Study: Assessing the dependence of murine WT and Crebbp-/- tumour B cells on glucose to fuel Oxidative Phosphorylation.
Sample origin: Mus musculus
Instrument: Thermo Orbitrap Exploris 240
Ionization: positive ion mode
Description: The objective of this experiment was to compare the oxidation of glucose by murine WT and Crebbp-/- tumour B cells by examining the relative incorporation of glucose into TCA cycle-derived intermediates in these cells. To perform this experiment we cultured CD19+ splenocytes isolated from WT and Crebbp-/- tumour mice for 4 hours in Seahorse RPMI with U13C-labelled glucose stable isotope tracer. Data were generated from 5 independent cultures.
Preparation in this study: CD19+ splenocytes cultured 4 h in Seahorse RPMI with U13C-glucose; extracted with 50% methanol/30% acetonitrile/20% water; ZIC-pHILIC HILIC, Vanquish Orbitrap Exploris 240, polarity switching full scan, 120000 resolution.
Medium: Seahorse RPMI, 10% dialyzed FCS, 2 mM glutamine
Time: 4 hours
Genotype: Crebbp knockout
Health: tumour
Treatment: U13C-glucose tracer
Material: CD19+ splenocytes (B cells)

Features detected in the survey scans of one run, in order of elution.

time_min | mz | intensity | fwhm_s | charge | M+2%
10.27 | 262.051 | 5.5e4 | 63 | - | -
10.30 | 198.112 | 5.3e4 | 147 | - | -
10.32 | 194.085 | 9.0e5 | 8 | - | -
10.32 | 564.175 | 7.3e4 | 41 | - | -
10.33 | 161.107 | 4.8e5 | 13 | - | -
10.36 | 354.027 | 8.9e4 | 12 | - | -
10.36 | 278.910 | 7.3e4 | 13 | - | -
10.38 | 142.939 | 1.2e5 | 9 | - | -
10.38 | 262.897 | 6.3e4 | 19 | - | -
10.38 | 866.685 | 5.7e4 | 14 | - | -
10.40 | 136.062 | 2.9e5 | 71 | - | -
10.40 | 249.072 | 5.5e4 | 8 | - | -
10.41 | 212.099 | 8.7e5 | 4 | - | -
10.41 | 212.103 | 4.6e5 | 4 | 1 | -
10.41 | 452.003 | 6.7e4 | 13 | - | -
10.44 | 161.107 | 4.8e5 | 30 | - | -
10.47 | 212.089 | 4.3e5 | 30 | - | -
10.47 | 290.072 | 5.5e4 | 53 | - | -
10.52 | 198.120 | 2.9e5 | 68 | - | -
10.55 | 203.150 | 6.0e5 | 11 | 1 | -
10.60 | 315.026 | 5.4e4 | 9 | - | -
10.61 | 194.085 | 9.1e5 | 13 | - | -
10.68 | 444.032 | 3.1e5 | 29 | - | -
10.68 | 449.049 | 1.0e5 | 18 | - | -
10.68 | 612.105 | 6.2e4 | 8 | - | -
10.68 | 252.111 | 5.9e4 | 51 | - | -
10.69 | 194.085 | 8.7e5 | 5 | - | -
10.69 | 212.089 | 5.2e5 | 29 | - | -
10.69 | 212.137 | 8.5e4 | 35 | - | -
10.69 | 185.112 | 7.9e4 | 54 | - | -
10.71 | 466.014 | 6.6e4 | 23 | - | -
10.74 | 194.085 | 9.9e5 | 5 | - | -
10.74 | 103.087 | 5.3e4 | 58 | - | -
10.77 | 247.094 | 1.4e5 | 89 | - | -
10.77 | 502.003 | 9.2e4 | 40 | - | -
10.79 | 218.984 | 1.5e5 | 232 | - | -
10.82 | 194.085 | 9.0e5 | 4 | - | -
10.83 | 506.958 | 5.3e4 | 56 | - | -
10.85 | 410.032 | 1.3e5 | 91 | - | -
10.87 | 507.019 | 9.7e4 | 38 | - | -
10.88 | 212.139 | 6.5e4 | 14 | - | -
10.88 | 484.976 | 5.7e4 | 27 | - | -
10.90 | 161.107 | 4.2e5 | 7 | - | -
10.90 | 214.647 | 5.3e4 | 14 | - | -
10.91 | 194.085 | 9.5e5 | 6 | - | -
10.96 | 262.907 | 2.0e5 | 89 | - | -
10.98 | 184.073 | 2.9e5 | 39 | - | -
10.98 | 185.128 | 6.6e4 | 16 | - | -
10.99 | 194.085 | 8.6e5 | 4 | - | -
11.01 | 452.013 | 1.1e5 | 90 | - | -
11.01 | 300.892 | 9.3e4 | 100 | - | -
11.02 | 715.061 | 6.5e4 | 9 | - | -
11.04 | 212.099 | 1.0e6 | 5 | - | -
11.04 | 714.978 | 6.3e4 | 8 | - | -
11.06 | 161.107 | 4.4e5 | 60 | - | -
11.06 | 369.250 | 9.3e4 | 15 | - | -
11.07 | 179.128 | 1.3e5 | 12 | - | -
11.09 | 779.519 | 9.9e4 | 10 | - | -
11.10 | 212.089 | 4.4e5 | 45 | - | -
11.12 | 194.085 | 1.1e6 | 27 | - | -
11.12 | 186.124 | 5.9e5 | 149 | - | -
11.12 | 212.089 | 4.5e5 | 27 | - | -
11.12 | 357.250 | 2.8e5 | 11 | 1 | -
11.12 | 779.701 | 1.1e5 | 8 | - | -
11.12 | 193.133 | 1.0e5 | 263 | - | -
11.14 | 328.202 | 5.3e4 | 235 | - | -
11.15 | 177.958 | 6.6e4 | 83 | - | -
11.17 | 779.610 | 1.1e5 | 18 | - | -
11.17 | 543.142 | 7.6e4 | 114 | - | -
11.17 | 779.975 | 6.1e4 | 18 | - | -
11.18 | 90.091 | 5.3e5 | 207 | 1 | -
11.22 | 202.647 | 6.6e4 | 10 | - | -
11.23 | 604.089 | 6.5e4 | 9 | - | -
11.23 | 297.917 | 5.6e4 | 152 | - | -
11.25 | 212.139 | 7.3e4 | 18 | - | -
11.25 | 715.144 | 6.2e4 | 16 | - | -
11.26 | 715.061 | 6.9e4 | 16 | - | -
11.28 | 243.158 | 7.7e4 | 10 | - | -
11.31 | 714.643 | 1.8e5 | 14 | - | -
11.33 | 212.089 | 4.2e5 | 40 | - | -
11.33 | 212.053 | 7.8e4 | 56 | - | -
11.34 | 100.077 | 1.6e5 | 7 | - | -
11.34 | 344.185 | 6.7e4 | 10 | - | -
11.34 | 281.939 | 5.6e4 | 98 | - | -
11.36 | 133.097 | 2.5e5 | 16 | - | -
11.36 | 486.281 | 8.1e4 | 107 | - | -
11.37 | 714.727 | 1.7e5 | 18 | - | -
11.37 | 714.559 | 1.3e5 | 12 | 3 | -
11.37 | 779.337 | 9.4e4 | 21 | - | -
11.39 | 714.476 | 1.2e5 | 11 | 3 | -
11.42 | 212.099 | 8.7e5 | 4 | - | -
11.42 | 779.428 | 7.5e4 | 17 | - | -
11.45 | 857.271 | 6.1e4 | 6 | - | -
11.47 | 857.471 | 6.2e4 | 8 | - | -
11.50 | 212.099 | 9.4e5 | 5 | - | -
11.50 | 92.071 | 1.5e5 | 322 | - | -
11.52 | 857.371 | 6.2e4 | 11 | - | -
11.55 | 779.792 | 9.3e4 | 11 | - | -
11.55 | 483.992 | 5.8e4 | 43 | - | -
11.63 | 212.099 | 8.9e5 | 4 | - | -
11.63 | 258.153 | 5.9e4 | 148 | - | -
11.64 | 194.085 | 8.8e5 | 12 | - | -
11.64 | 228.196 | 4.0e5 | 497 | - | -
11.71 | 203.007 | 1.6e5 | 168 | - | -
11.79 | 779.793 | 7.8e4 | 12 | - | -
11.80 | 779.611 | 9.3e4 | 9 | - | -
11.82 | 255.098 | 9.8e4 | 14 | - | -
11.82 | 212.053 | 6.5e4 | 28 | - | -
11.85 | 212.099 | 8.2e5 | 8 | - | -
11.85 | 473.995 | 5.7e4 | 140 | - | -
11.85 | 97.040 | 5.7e4 | 269 | - | -
11.87 | 201.973 | 8.6e4 | 111 | - | -
11.88 | 212.089 | 4.8e5 | 27 | - | -
11.88 | 128.071 | 8.5e4 | 312 | - | -
11.90 | 246.181 | 5.2e5 | 12 | 1 | -
11.90 | 276.196 | 4.5e5 | 392 | - | -
11.90 | 338.342 | 8.4e4 | 99 | - | -
11.90 | 316.285 | 6.5e4 | 10 | - | -
11.90 | 482.405 | 5.6e4 | 16 | - | -
11.93 | 142.948 | 2.4e5 | 130 | - | -
11.93 | 217.950 | 1.1e5 | 168 | - | -
11.93 | 714.810 | 1.1e5 | 14 | - | -
11.95 | 194.085 | 9.4e5 | 11 | - | -
11.95 | 354.036 | 2.1e5 | 182 | - | -
11.95 | 382.201 | 1.9e5 | 111 | - | -
11.97 | 212.098 | 1.1e6 | 7 | - | -
11.97 | 315.159 | 4.0e5 | 115 | - | -
11.97 | 100.077 | 1.4e5 | 7 | - | -
11.97 | 523.998 | 6.8e4 | 55 | - | -
11.98 | 220.133 | 8.4e4 | 100 | - | -
11.98 | 421.174 | 5.9e4 | 62 | - | -
12.03 | 171.149 | 3.0e5 | 199 | - | -
12.03 | 261.121 | 7.0e4 | 70 | - | -
12.11 | 194.085 | 8.9e5 | 5 | - | -
12.11 | 301.147 | 7.9e4 | 8 | - | -
12.13 | 212.137 | 8.4e4 | 32 | - | -
12.16 | 212.099 | 8.8e5 | 4 | - | -
12.16 | 161.107 | 3.9e5 | 199 | - | -
12.16 | 212.103 | 3.1e5 | 7 | - | -
12.16 | 212.105 | 1.8e5 | 16 | - | -
12.16 | 130.086 | 1.2e5 | 17 | - | -
12.19 | 358.201 | 5.0e5 | 11 | 1 | -
12.21 | 194.085 | 8.6e5 | 5 | - | -
12.21 | 147.113 | 6.2e5 | 12 | 1 | -
12.21 | 212.089 | 4.3e5 | 29 | - | -
12.21 | 618.450 | 5.3e4 | 14 | - | -
12.22 | 446.169 | 1.1e5 | 37 | - | -
12.22 | 84.081 | 1.1e5 | 16 | - | -
12.22 | 339.621 | 6.4e4 | 23 | - | -
12.25 | 126.055 | 6.4e4 | 43 | - | -
12.27 | 405.200 | 3.6e5 | 99 | - | -
12.29 | 194.085 | 9.3e5 | 12 | - | -
12.30 | 705.940 | 1.2e5 | 7 | - | -
12.32 | 823.596 | 7.0e4 | 26 | 3 | -
12.38 | 220.926 | 1.1e5 | 145 | - | -
12.38 | 238.643 | 9.8e4 | 34 | - | -
12.43 | 618.199 | 1.6e5 | 24 | - | -
12.45 | 100.077 | 1.3e5 | 7 | - | -
12.46 | 617.698 | 5.6e4 | 7 | - | -
12.48 | 212.089 | 3.6e5 | 15 | - | -
12.48 | 110.060 | 5.4e4 | 197 | - | -
12.50 | 186.124 | 5.2e5 | 230 | - | -
12.50 | 215.094 | 2.2e5 | 38 | - | -
12.50 | 705.796 | 6.5e4 | 29 | - | -
12.51 | 291.640 | 2.9e5 | 302 | - | -
12.51 | 240.142 | 9.3e4 | 175 | - | -
12.53 | 116.071 | 1.8e5 | 23 | - | -
12.53 | 425.179 | 8.0e4 | 160 | - | -
12.54 | 194.085 | 9.7e5 | 8 | - | -
12.54 | 368.196 | 1.5e5 | 11 | - | -
12.54 | 714.726 | 1.4e5 | 3 | - | -
12.54 | 317.060 | 1.1e5 | 11 | - | -
12.54 | 175.150 | 8.4e4 | 15 | - | -
12.54 | 175.128 | 8.1e4 | 10 | - | -
12.54 | 175.107 | 6.0e4 | 10 | - | -
12.54 | 238.115 | 5.7e4 | 13 | - | -
12.56 | 423.183 | 7.0e5 | 280 | - | -
12.56 | 130.098 | 4.7e5 | 11 | - | -
12.56 | 212.089 | 4.0e5 | 11 | - | -
12.56 | 597.295 | 4.0e5 | 13 | 1 | 11
12.56 | 127.098 | 2.5e5 | 9 | - | -
12.56 | 295.078 | 1.7e5 | 9 | - | -
12.56 | 349.231 | 8.4e4 | 8 | - | -
12.58 | 176.116 | 8.8e5 | 13 | 1 | -
12.58 | 197.101 | 5.9e5 | 12 | 1 | 6
12.58 | 158.092 | 2.4e5 | 13 | - | -
12.58 | 408.189 | 7.6e4 | 13 | - | -
12.58 | 166.086 | 5.3e4 | 38 | - | -
12.59 | 212.089 | 4.8e5 | 14 | - | -
12.59 | 618.074 | 2.3e5 | 21 | - | -
12.59 | 219.083 | 1.8e5 | 9 | - | -
12.59 | 213.101 | 1.7e5 | 13 | - | -
12.59 | 254.092 | 9.3e4 | 10 | - | -
12.59 | 157.108 | 9.3e4 | 11 | - | -
12.59 | 252.163 | 8.4e4 | 9 | - | -
12.61 | 194.085 | 9.3e5 | 4 | - | -
12.61 | 175.124 | 4.5e5 | 14 | - | -
12.61 | 175.125 | 1.9e5 | 18 | - | -
12.61 | 618.325 | 1.6e5 | 10 | - | -
12.61 | 424.187 | 1.3e5 | 219 | - | -
12.61 | 174.087 | 1.2e5 | 13 | - | -
12.61 | 706.656 | 8.4e4 | 17 | - | -
12.62 | 183.102 | 7.5e4 | 74 | - | -
12.64 | 706.513 | 1.2e5 | 11 | - | -
12.64 | 176.125 | 1.1e5 | 8 | - | -
12.64 | 714.810 | 6.2e4 | 8 | - | -
12.64 | 114.055 | 6.1e4 | 56 | - | -
12.65 | 617.823 | 2.3e5 | 10 | - | -
12.65 | 100.077 | 1.4e5 | 5 | - | -
12.65 | 621.695 | 1.1e5 | 9 | - | -
12.69 | 617.948 | 2.4e5 | 7 | - | -
12.69 | 618.575 | 6.6e4 | 23 | - | -
12.69 | 370.001 | 6.5e4 | 112 | - | -
12.70 | 706.083 | 2.0e5 | 8 | - | -
12.74 | 706.369 | 1.3e5 | 12 | - | -
12.75 | 824.098 | 6.8e4 | 11 | - | -
12.77 | 175.133 | 6.8e4 | 42 | - | -
12.78 | 123.040 | 2.0e5 | 252 | - | -
12.80 | 194.085 | 9.5e5 | 19 | - | -
12.80 | 212.089 | 3.8e5 | 22 | - | -
12.80 | 617.698 | 6.6e4 | 16 | - | -
12.80 | 172.097 | 5.9e4 | 33 | - | -
12.82 | 212.138 | 6.6e4 | 7 | - | -
12.83 | 621.946 | 6.0e4 | 5 | - | -
12.85 | 706.226 | 1.6e5 | 20 | - | -
12.86 | 618.450 | 7.0e4 | 11 | - | -
12.88 | 212.137 | 6.8e4 | 32 | - | -
12.95 | 212.082 | 8.1e4 | 11 | - | -
12.98 | 823.596 | 1.0e5 | 8 | - | -
12.99 | 194.085 | 9.3e5 | 7 | - | -
13.04 | 823.929 | 5.5e4 | 7 | - | -
13.06 | 212.098 | 1.1e6 | 6 | - | -
13.09 | 828.758 | 1.7e5 | 6 | - | -
13.11 | 828.925 | 6.9e4 | 22 | - | -
13.12 | 212.089 | 4.0e5 | 36 | - | -
13.17 | 275.091 | 9.8e4 | 178 | - | -
13.19 | 212.099 | 1.0e6 | 4 | - | -
13.19 | 212.103 | 3.7e5 | 10 | - | -
13.22 | 828.591 | 2.2e5 | 24 | - | -
13.24 | 175.133 | 5.9e4 | 43 | - | -
13.25 | 710.938 | 5.3e4 | 16 | - | -
13.28 | 274.057 | 7.4e4 | 151 | - | -
13.30 | 194.085 | 9.8e5 | 6 | - | -
13.32 | 709.935 | 6.9e5 | 68 | - | -
13.32 | 710.651 | 1.4e5 | 12 | - | -
13.32 | 277.199 | 9.6e4 | 285 | - | -
13.33 | 828.090 | 3.7e5 | 45 | 1 | -
13.33 | 212.077 | 5.5e4 | 17 | - | -
13.35 | 709.648 | 1.9e5 | 55 | - | -
13.35 | 617.698 | 7.1e4 | 9 | - | -
13.36 | 710.078 | 6.1e5 | 66 | - | -
13.36 | 215.094 | 1.9e5 | 27 | - | -
13.40 | 709.792 | 4.4e5 | 67 | 1 | -
13.40 | 710.365 | 3.3e5 | 43 | - | -
13.40 | 828.424 | 3.1e5 | 53 | - | -
13.40 | 827.756 | 1.4e5 | 7 | - | -
13.40 | 621.820 | 9.6e4 | 23 | - | -
13.41 | 827.922 | 3.4e5 | 26 | 3 | -
13.43 | 706.083 | 1.3e5 | 5 | - | -
13.43 | 828.925 | 8.3e4 | 18 | - | -
13.43 | 503.230 | 5.6e4 | 25 | - | -
13.48 | 226.992 | 1.9e5 | 5 | - | -
13.48 | 212.139 | 7.7e4 | 22 | - | -
13.49 | 194.085 | 1.0e6 | 12 | - | -
13.49 | 714.727 | 7.9e4 | 7 | - | -
13.51 | 621.194 | 2.0e5 | 11 | 2 | -
13.52 | 212.099 | 8.7e5 | 4 | - | -
13.52 | 128.082 | 1.7e5 | 260 | - | -
13.52 | 621.946 | 5.9e4 | 15 | - | -
13.54 | 621.569 | 2.3e5 | 10 | - | -
13.56 | 621.069 | 1.2e5 | 8 | - | -
13.57 | 618.199 | 1.6e5 | 8 | - | -
13.57 | 212.137 | 7.1e4 | 30 | - | -
13.57 | 252.049 | 5.5e4 | 11 | - | -
13.60 | 72.081 | 8.4e4 | 115 | - | -
13.64 | 212.090 | 4.0e5 | 14 | - | -
13.65 | 710.221 | 4.9e5 | 70 | - | -
13.68 | 621.319 | 2.9e5 | 11 | - | -
13.70 | 621.444 | 2.4e5 | 55 | - | -
13.72 | 212.083 | 7.6e4 | 36 | - | -
13.73 | 212.053 | 7.1e4 | 16 | - | -
13.75 | 710.508 | 2.2e5 | 62 | - | -
13.75 | 705.940 | 7.6e4 | 4 | - | -
13.78 | 829.092 | 5.3e4 | 15 | - | -
13.81 | 212.089 | 4.0e5 | 39 | - | -
13.81 | 193.095 | 1.0e5 | 114 | - | -
13.83 | 212.099 | 8.3e5 | 8 | - | -
13.84 | 512.235 | 8.6e4 | 67 | - | -
13.86 | 194.085 | 1.0e6 | 13 | - | -
13.86 | 212.089 | 3.7e5 | 27 | - | -
13.86 | 242.158 | 7.0e4 | 8 | - | -
13.86 | 406.222 | 6.5e4 | 95 | - | -
13.86 | 299.258 | 5.3e4 | 45 | - | -
13.88 | 90.091 | 4.8e5 | 143 | - | -
13.88 | 212.137 | 6.9e4 | 37 | - | -
13.89 | 212.090 | 4.5e5 | 12 | - | -
13.89 | 292.142 | 7.8e4 | 36 | - | -
13.93 | 194.085 | 1.0e6 | 4 | - | -
13.94 | 97.991 | 2.1e5 | 240 | - | -
13.96 | 291.069 | 1.1e5 | 155 | - | -
13.99 | 139.018 | 1.4e5 | 248 | - | -
14.01 | 233.968 | 5.5e4 | 75 | - | -
14.02 | 194.085 | 9.5e5 | 11 | - | -
14.02 | 618.074 | 9.2e4 | 7 | - | -
14.02 | 197.017 | 7.8e4 | 77 | - | -
14.04 | 343.165 | 8.5e4 | 29 | - | -
14.04 | 261.121 | 8.3e4 | 117 | - | -
14.09 | 122.006 | 6.5e4 | 71 | - | -
14.10 | 290.123 | 1.3e5 | 337 | - | -
14.10 | 621.945 | 5.9e4 | 15 | - | -
14.10 | 229.155 | 5.4e4 | 70 | - | -
14.12 | 511.733 | 1.9e5 | 57 | - | -
14.12 | 712.363 | 5.4e4 | 6 | - | -
14.15 | 194.085 | 9.3e5 | 7 | - | -
14.17 | 101.079 | 3.8e5 | 48 | - | -
14.19 | 212.089 | 3.6e5 | 12 | - | -
14.19 | 447.161 | 1.2e5 | 119 | - | -
14.19 | 351.938 | 6.9e4 | 77 | - | -
14.19 | 100.074 | 5.6e4 | 39 | - | -
14.20 | 212.052 | 6.9e4 | 46 | - | -
14.27 | 621.695 | 9.5e4 | 12 | - | -
14.28 | 251.054 | 7.3e4 | 67 | - | -
14.30 | 212.088 | 3.8e5 | 39 | - | -
14.30 | 502.728 | 1.2e5 | 68 | - | -
14.35 | 212.138 | 6.6e4 | 24 | - | -
14.36 | 212.102 | 3.7e5 | 5 | - | -
14.36 | 406.202 | 1.0e5 | 161 | - | -
14.36 | 273.960 | 9.2e4 | 61 | - | -
14.36 | 323.175 | 6.2e4 | 32 | - | -
14.38 | 194.085 | 9.2e5 | 7 | - | -
14.40 | 198.001 | 8.0e4 | 75 | - | -
14.40 | 421.174 | 6.5e4 | 83 | - | -
14.41 | 250.051 | 8.5e5 | 128 | - | -
14.43 | 290.035 | 9.1e4 | 132 | - | -
14.43 | 252.049 | 6.6e4 | 25 | - | -
14.43 | 212.112 | 5.4e4 | 52 | - | -
14.46 | 212.090 | 3.4e5 | 28 | - | -
14.48 | 710.652 | 1.0e5 | 4 | - | -
14.49 | 621.444 | 1.3e5 | 9 | - | -
14.49 | 119.040 | 6.5e4 | 36 | - | -
14.51 | 198.124 | 1.2e5 | 246 | - | -
14.56 | 405.200 | 4.3e5 | 147 | - | -
14.56 | 406.691 | 2.1e5 | 61 | - | -
14.56 | 617.823 | 6.2e4 | 14 | - | -
14.57 | 461.139 | 1.3e5 | 104 | - | -
14.57 | 96.957 | 8.7e4 | 125 | - | -
14.57 | 706.083 | 7.0e4 | 12 | - | -
14.59 | 297.960 | 6.1e4 | 56 | - | -
14.59 | 616.288 | 5.5e4 | 104 | - | -
14.59 | 618.074 | 5.4e4 | 14 | - | -
14.62 | 212.098 | 8.7e5 | 5 | - | -
14.62 | 656.253 | 2.3e5 | 56 | 1 | 15
14.62 | 397.686 | 6.8e4 | 63 | - | -
14.62 | 252.049 | 5.7e4 | 15 | - | -
14.64 | 550.709 | 6.3e4 | 45 | - | -
14.65 | 600.284 | 1.4e5 | 55 | - | -
14.65 | 621.570 | 9.0e4 | 18 | - | -
14.67 | 376.018 | 9.4e4 | 25 | - | -
14.67 | 216.066 | 8.5e4 | 82 | - | -
14.67 | 120.972 | 5.9e4 | 36 | - | -
14.69 | 194.118 | 1.1e6 | 8 | - | -
14.69 | 397.184 | 2.1e5 | 60 | - | -
14.70 | 263.146 | 9.0e4 | 53 | - | -
14.70 | 356.006 | 5.7e4 | 96 | - | -
14.72 | 212.101 | 3.8e5 | 16 | - | -
14.72 | 339.621 | 1.6e5 | 46 | - | -
14.73 | 296.926 | 1.0e5 | 32 | - | -
14.73 | 374.904 | 8.1e4 | 27 | - | -
14.75 | 406.189 | 5.5e5 | 78 | - | -
14.75 | 236.073 | 2.4e5 | 143 | - | -
14.75 | 212.107 | 1.2e5 | 9 | - | -
14.75 | 467.147 | 6.0e4 | 22 | - | -
14.78 | 218.949 | 9.8e4 | 22 | - | -
14.80 | 128.954 | 7.4e5 | 10 | - | -
14.80 | 256.059 | 1.7e5 | 25 | - | -
14.82 | 162.929 | 1.1e5 | 31 | - | -
14.83 | 296.052 | 2.7e5 | 19 | - | -
14.85 | 164.930 | 3.4e5 | 23 | - | -
14.85 | 362.898 | 8.1e4 | 19 | - | -
14.85 | 424.024 | 5.7e4 | 16 | - | -
14.86 | 212.090 | 3.0e5 | 5 | - | -
14.86 | 202.922 | 1.8e5 | 21 | - | -
14.88 | 268.893 | 1.5e5 | 14 | - | -
14.88 | 186.944 | 1.3e5 | 17 | - | -
14.88 | 226.937 | 1.2e5 | 15 | - | -
14.88 | 340.041 | 7.1e4 | 17 | - | -
14.90 | 484.896 | 1.4e5 | 9 | - | -
14.90 | 308.886 | 1.0e5 | 13 | - | -
14.90 | 89.107 | 5.7e4 | 74 | - | -
14.91 | 186.912 | 3.1e5 | 15 | - | -
14.91 | 180.964 | 1.3e5 | 14 | - | -
14.91 | 250.892 | 8.3e4 | 11 | - | -
14.91 | 206.943 | 6.2e4 | 15 | - | -
14.91 | 467.988 | 5.8e4 | 9 | - | -
14.93 | 168.946 | 9.6e5 | 7 | - | -
14.93 | 226.904 | 2.8e5 | 12 | - | -
14.93 | 266.897 | 2.1e5 | 9 | - | -
14.93 | 362.023 | 2.0e5 | 17 | - | -
14.93 | 402.016 | 1.3e5 | 13 | - | -
14.93 | 292.908 | 1.0e5 | 13 | - | -
